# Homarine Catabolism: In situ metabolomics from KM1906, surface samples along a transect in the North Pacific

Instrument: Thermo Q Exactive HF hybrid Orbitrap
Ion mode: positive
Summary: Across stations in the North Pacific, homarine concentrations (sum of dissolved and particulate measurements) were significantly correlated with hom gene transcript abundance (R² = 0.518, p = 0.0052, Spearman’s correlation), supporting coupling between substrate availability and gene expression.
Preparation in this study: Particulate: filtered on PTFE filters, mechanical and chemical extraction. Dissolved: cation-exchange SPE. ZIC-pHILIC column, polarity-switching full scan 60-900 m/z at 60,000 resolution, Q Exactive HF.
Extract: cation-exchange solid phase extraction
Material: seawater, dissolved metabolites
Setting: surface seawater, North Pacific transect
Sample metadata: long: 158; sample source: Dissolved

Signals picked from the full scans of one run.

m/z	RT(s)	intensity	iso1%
123.117	671	2.0e4	-
652.831	671	1.9e4	-
313.913	671	1.7e4	-
393.958	671	1.5e4	-
360.324	671	1.5e4	-
478.865	672	7.8e4	-
316.188	672	3.9e4	-
114.067	672	1.9e4	-
109.076	672	1.9e4	-
122.072	672	1.6e4	-
227.201	672	1.5e4	-
202.144	672	1.5e4	-
416.847	673	5.4e4	-
129.066	673	3.4e4	-
382.130	673	2.8e4	-
113.046	673	2.1e4	-
113.060	673	1.7e4	-
252.046	673	1.6e4	-
111.081	673	1.5e4	-
244.061	674	3.0e4	-
86.097	674	2.4e4	-
188.128	674	1.7e4	-
360.852	674	1.6e4	-
210.998	675	4.0e4	-
369.135	675	2.1e4	-
140.037	675	1.9e4	-
418.844	675	1.6e4	-
353.906	675	3.7e4	-
77.039	675	2.9e4	-
278.995	675	2.9e4	-
136.062	675	2.0e4	-
253.946	675	2.0e4	-
396.395	675	1.9e4	-
105.070	675	1.8e4	-
213.078	675	1.6e4	-
460.855	675	1.5e4	-
116.107	676	1.0e5	-
120.066	676	2.3e4	-
174.113	676	1.6e4	-
157.097	677	1.6e4	-
147.076	678	6.3e4	-
206.102	678	4.8e4	-
246.099	678	1.9e4	-
122.060	678	1.8e4	-
680.480	678	1.6e4	-
139.027	679	5.5e4	-
130.050	679	4.4e4	-
179.064	679	2.0e4	-
357.099	679	1.6e4	-
136.076	679	1.5e4	-
158.097	680	1.7e4	-
155.043	681	2.7e4	-
75.094	681	1.8e4	-
212.165	681	1.7e4	-
193.002	681	1.6e4	-
109.065	681	1.6e4	-
133.061	682	2.5e4	-
130.061	682	1.7e4	-
66.035	682	1.7e4	-
261.144	682	1.7e4	-
180.102	682	1.6e4	-
101.079	683	1.6e4	-
128.082	683	1.6e4	-
204.087	684	3.0e4	-
145.097	684	2.0e4	-
124.040	684	1.8e4	-
110.060	684	1.7e4	-
480.862	684	1.6e4	-
146.092	685	8.6e4	-
556.989	685	3.7e4	-
246.109	685	2.5e4	-
189.087	685	2.1e4	-
333.129	685	1.9e4	-
151.097	685	1.9e4	-
116.082	685	1.7e4	-
230.175	685	1.7e4	-
198.149	685	1.7e4	-
319.930	685	1.6e4	-
126.092	685	1.5e4	-
430.996	687	3.4e4	-
130.134	687	1.7e4	-
140.143	687	1.6e4	-
304.176	687	1.5e4	-
530.992	688	6.4e4	23
727.086	688	4.0e4	-
374.040	688	3.2e4	-
300.977	688	2.6e4	-
115.076	688	2.1e4	-
212.055	688	2.1e4	-
496.979	688	2.0e4	-
166.050	688	1.9e4	-
124.041	688	1.9e4	-
102.067	688	1.8e4	-
288.290	688	1.7e4	-
72.045	688	1.6e4	-
342.107	688	1.6e4	-
357.099	688	1.5e4	-
352.059	688	1.1e5	-
509.011	688	7.5e4	26
419.001	688	5.4e4	-
705.105	688	3.8e4	-
634.967	688	3.5e4	-
648.962	688	3.0e4	-
570.985	688	3.0e4	-
416.051	688	2.4e4	-
749.068	688	2.4e4	-
712.944	688	1.9e4	-
272.143	688	1.7e4	-
787.053	688	1.7e4	-
391.011	689	2.2e4	-
170.154	689	1.8e4	-
73.065	689	1.7e4	-
183.102	689	1.7e4	-
564.144	689	1.7e4	-
412.993	689	1.7e4	-
384.403	689	1.7e4	-
473.056	689	1.7e4	-
140.126	689	1.7e4	-
260.055	689	1.7e4	-
211.097	689	1.6e4	-
168.029	690	2.4e4	-
161.129	690	2.3e4	-
141.074	690	1.8e4	-
114.067	690	1.7e4	-
376.041	691	1.0e5	19
765.071	691	2.6e4	-
162.984	691	2.4e4	-
314.147	691	1.8e4	-
656.948	692	2.3e4	-
455.014	692	1.9e4	-
249.185	692	1.7e4	-
578.971	694	1.7e4	-
103.051	695	7.1e4	-
309.108	695	2.6e4	-
251.985	695	2.3e4	-
353.936	695	1.9e4	-
227.281	695	1.9e4	-
288.290	696	1.5e4	-
117.066	697	7.1e4	-
182.045	697	2.4e4	-
176.139	697	2.1e4	-
181.011	697	2.1e4	-
140.037	697	1.8e4	-
124.040	697	1.7e4	-
203.103	697	1.6e4	-
151.097	698	2.0e4	-
279.903	699	4.1e4	-
183.040	699	3.4e4	-
171.102	699	1.9e4	-
188.128	700	1.6e4	-
160.061	700	1.5e4	-
360.150	702	2.7e4	-
150.014	702	3.6e4	-
106.050	703	1.1e5	-
60.058	703	5.1e4	-
360.180	703	1.6e4	-
358.877	704	2.8e4	-
161.009	705	2.6e4	-
115.050	705	2.0e4	-
274.932	705	1.9e4	-
227.276	705	1.8e4	-
380.858	706	1.9e4	-
151.097	706	1.8e4	-
216.096	707	3.7e4	-
120.003	707	2.1e4	-
420.332	707	1.8e4	-
452.881	707	1.7e4	-
106.051	708	8.5e4	-
431.884	708	1.8e4	-
234.134	708	1.7e4	-
76.040	710	9.1e4	-
574.853	710	1.8e4	-
314.147	710	1.7e4	-
417.847	710	1.7e4	-
476.814	710	1.6e4	-
378.905	710	1.6e4	-
116.053	710	1.5e4	-
294.972	711	6.3e4	-
275.928	711	4.6e4	-
438.829	711	3.1e4	-
192.087	711	1.9e4	-
375.887	712	2.7e4	-
457.879	713	1.5e4	-
381.298	713	1.5e4	-
201.033	714	2.2e4	-
476.891	714	1.9e4	-
277.098	715	3.2e4	-
117.103	715	2.3e4	-
456.883	715	1.9e4	-
120.081	715	1.8e4	-
174.113	715	1.6e4	-
149.117	715	1.6e4	-
183.975	715	1.5e4	-
97.040	716	7.2e4	-
96.056	716	6.7e4	-
85.051	716	6.6e4	-
120.056	716	4.9e4	-
123.055	716	4.4e4	-
69.045	716	4.3e4	-
84.056	716	3.8e4	-
107.061	716	3.2e4	-
84.045	716	2.9e4	-
113.046	716	2.7e4	-
106.065	716	2.3e4	-
121.051	716	2.1e4	-
369.135	716	1.9e4	-
194.045	716	1.9e4	-
272.143	716	1.8e4	-
140.107	716	1.8e4	-
105.070	716	1.7e4	-
126.078	716	1.6e4	-
148.060	717	9.5e4	-
378.862	717	5.6e4	20
77.039	717	3.3e4	-
70.041	717	2.2e4	-
136.062	717	2.1e4	-
314.886	717	1.9e4	-
84.081	717	1.9e4	-
134.097	717	1.6e4	-
249.185	717	1.5e4	-
168.029	717	2.0e4	-
125.096	717	1.8e4	-
110.060	717	1.8e4	-
114.067	717	1.8e4	-
99.056	718	8.6e4	-
73.040	718	2.4e4	-
144.081	718	2.0e4	-
92.071	718	2.0e4	-
329.280	718	1.9e4	-
106.972	718	1.8e4	-
143.107	718	1.7e4	-
188.128	718	1.6e4	-
477.869	719	1.8e4	-
289.139	720	1.6e4	-
460.854	720	1.5e4	-
180.044	721	8.2e4	-
285.119	721	2.5e4	-
115.087	721	2.0e4	-
360.852	721	1.9e4	-
234.040	721	1.7e4	-
299.943	721	1.6e4	-
315.921	722	3.7e4	-
195.122	722	2.0e4	-
304.900	722	2.0e4	-
142.996	722	1.9e4	-
183.975	722	1.7e4	-
98.060	723	2.2e4	-
413.872	723	2.1e4	-
66.035	723	1.5e4	-
315.947	724	3.2e4	-
268.893	724	2.3e4	-
181.011	724	1.7e4	-
457.880	724	1.5e4	-
60.058	725	4.8e4	-
136.950	725	2.7e4	-
204.931	725	2.0e4	-
80.948	725	2.0e4	-
243.207	725	1.5e4	-
140.959	726	8.5e4	-
234.918	726	5.6e4	-
198.085	726	3.0e4	-
159.076	726	2.2e4	-
159.065	726	1.8e4	-
135.067	726	1.6e4	-
210.040	727	7.5e4	-
176.103	727	3.1e4	-
252.046	727	2.0e4	-
151.097	727	1.7e4	-
166.065	727	1.6e4	-
300.885	728	7.6e4	-
402.884	728	3.0e4	-
176.139	728	2.4e4	-
316.955	728	2.3e4	-
322.867	728	2.2e4	-
318.896	728	1.8e4	-
128.082	728	1.7e4	-
107.967	729	3.1e4	-
158.096	729	1.7e4	-
101.079	729	1.6e4	-
144.928	730	7.4e4	-
170.154	730	2.1e4	-
240.918	731	5.9e4	-
274.894	731	2.7e4	-
219.098	731	2.6e4	-
72.045	731	1.6e4	-
134.045	731	4.9e4	-
178.009	731	3.1e4	-
113.060	731	1.5e4	-
202.922	732	7.0e4	-
322.910	732	4.4e4	-
334.090	732	2.0e4	-
383.877	732	1.6e4	-
191.111	733	1.8e4	-
120.972	733	1.7e4	-
102.067	733	1.6e4	-
203.956	734	4.5e4	-
280.900	734	3.1e4	-
294.877	734	2.4e4	-
401.887	735	4.6e4	-
374.853	735	2.0e4	-
380.858	735	1.8e4	-
124.041	735	1.7e4	-
158.118	735	1.6e4	-
139.075	735	1.6e4	-
211.097	735	1.5e4	-
456.883	735	1.5e4	-
168.946	736	7.0e4	-
422.869	736	2.2e4	-
274.910	736	1.7e4	-
185.117	737	1.7e4	-
233.056	738	1.7e4	-
206.103	738	1.6e4	-
357.099	738	1.5e4	-
106.972	739	1.8e4	-
186.944	739	1.7e4	-
396.395	740	1.8e4	-
219.936	740	1.7e4	-
209.154	740	1.6e4	-
457.879	740	1.6e4	-
71.050	741	1.5e4	-
238.107	743	2.2e4	-
629.093	743	1.9e4	-
183.102	743	1.7e4	-
195.088	743	1.5e4	-
483.110	744	5.5e4	-
60.058	744	4.7e4	-
398.124	744	2.8e4	-
495.116	744	2.2e4	-
755.044	744	2.0e4	-
189.060	744	2.0e4	-
172.097	744	1.5e4	-
545.111	745	2.2e4	-
418.160	745	1.6e4	-
211.042	746	7.4e4	-
433.104	746	3.7e4	-
435.105	746	1.8e4	-
434.137	747	7.0e4	-
726.347	747	4.8e4	-
337.153	747	4.3e4	-
265.041	747	3.4e4	-
477.105	747	2.4e4	-
208.050	747	2.0e4	-
459.095	747	1.7e4	-
117.066	747	1.7e4	-
374.195	748	4.7e4	-
375.139	748	4.0e4	-
162.998	748	2.1e4	-
151.097	748	1.9e4	-
460.125	748	1.9e4	-
227.081	748	1.9e4	-
252.144	748	1.5e4	-
260.055	749	7.4e4	-
588.234	749	6.1e4	-
243.059	749	4.7e4	-
202.032	749	2.8e4	-
537.145	749	2.8e4	-
89.042	749	2.7e4	-
520.176	749	2.3e4	-
392.116	749	2.2e4	-
141.074	749	1.9e4	-
159.065	749	1.7e4	-
125.071	750	1.0e5	-
543.162	750	6.1e4	-
400.222	750	4.7e4	-
311.057	750	4.5e4	-
730.299	750	3.9e4	-
649.108	750	2.8e4	-
333.038	750	2.8e4	-
462.124	750	2.3e4	-
455.123	750	2.3e4	-
370.184	750	2.0e4	-
226.047	750	1.9e4	-
548.165	750	1.8e4	-
815.284	750	1.6e4	-
481.120	751	2.0e4	-
100.040	751	1.9e4	-
549.170	752	7.9e4	-
544.214	752	4.4e4	-
176.067	752	2.1e4	-
242.025	752	1.9e4	-
515.163	753	4.6e4	-
593.133	753	2.5e4	-
224.014	754	3.1e4	-
140.126	754	1.6e4	-
571.151	755	8.5e4	-
264.007	755	2.7e4	-
228.998	756	4.8e4	-
236.039	756	2.3e4	-
570.147	756	2.0e4	-
314.147	756	1.5e4	-
258.021	757	2.9e4	-
215.988	757	2.6e4	-
89.060	757	1.5e4	-
278.969	758	2.3e4	-
190.057	759	4.0e4	-
293.031	759	2.5e4	-
70.041	759	1.7e4	-
416.373	759	1.6e4	-
238.976	760	7.4e4	-
85.051	760	3.2e4	-
